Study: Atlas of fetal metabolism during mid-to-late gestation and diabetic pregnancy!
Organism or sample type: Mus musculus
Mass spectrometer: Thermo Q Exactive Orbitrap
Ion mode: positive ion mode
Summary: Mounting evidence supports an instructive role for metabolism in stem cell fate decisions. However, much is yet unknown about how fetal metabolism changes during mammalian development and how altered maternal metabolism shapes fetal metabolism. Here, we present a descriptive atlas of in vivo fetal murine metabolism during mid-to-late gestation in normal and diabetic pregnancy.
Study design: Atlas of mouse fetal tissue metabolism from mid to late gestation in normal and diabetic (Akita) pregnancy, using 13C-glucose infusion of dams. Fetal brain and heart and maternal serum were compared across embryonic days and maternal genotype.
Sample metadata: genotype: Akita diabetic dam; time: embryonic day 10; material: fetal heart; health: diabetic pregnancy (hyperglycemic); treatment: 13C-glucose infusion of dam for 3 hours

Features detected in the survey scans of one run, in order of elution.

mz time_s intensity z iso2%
640.7508 975 1.7e4 - -
392.8650 975 1.6e4 - -
806.7433 975 1.5e4 - -
598.7862 975 1.4e4 - -
767.7559 975 1.3e4 - -
682.7686 975 1.2e4 - -
232.0408 975 1.2e4 - -
599.7913 975 9.8e3 - -
216.8683 978 2.6e5 - -
138.9198 978 1.9e5 - -
260.8581 978 1.5e5 - -
178.8738 978 1.4e5 - -
96.9284 978 1.1e5 - -
144.9736 978 9.1e4 - -
322.8585 978 8.2e4 - -
144.9456 978 7.8e4 - -
298.8140 978 5.6e4 - -
218.8664 978 4.9e4 - -
590.7800 978 4.4e4 - -
160.9558 978 4.0e4 - -
160.9234 978 3.6e4 - -
696.7444 978 3.4e4 - -
360.8143 978 3.3e4 - -
780.7268 978 3.1e4 - -
382.7965 978 3.1e4 - -
444.7969 978 3.0e4 - -
140.9178 978 2.8e4 - -
243.9811 978 2.8e4 - -
864.7108 978 2.4e4 - -
324.8564 978 2.3e4 - -
338.8064 978 2.2e4 - -
718.7267 978 2.1e4 - -
78.9751 978 2.0e4 - -
948.6916 978 2.0e4 - -
276.8321 978 1.9e4 - -
238.8761 978 1.7e4 - -
78.9641 978 1.7e4 - -
634.7436 978 1.7e4 - -
758.7422 978 1.6e4 - -
592.7785 978 1.5e4 - -
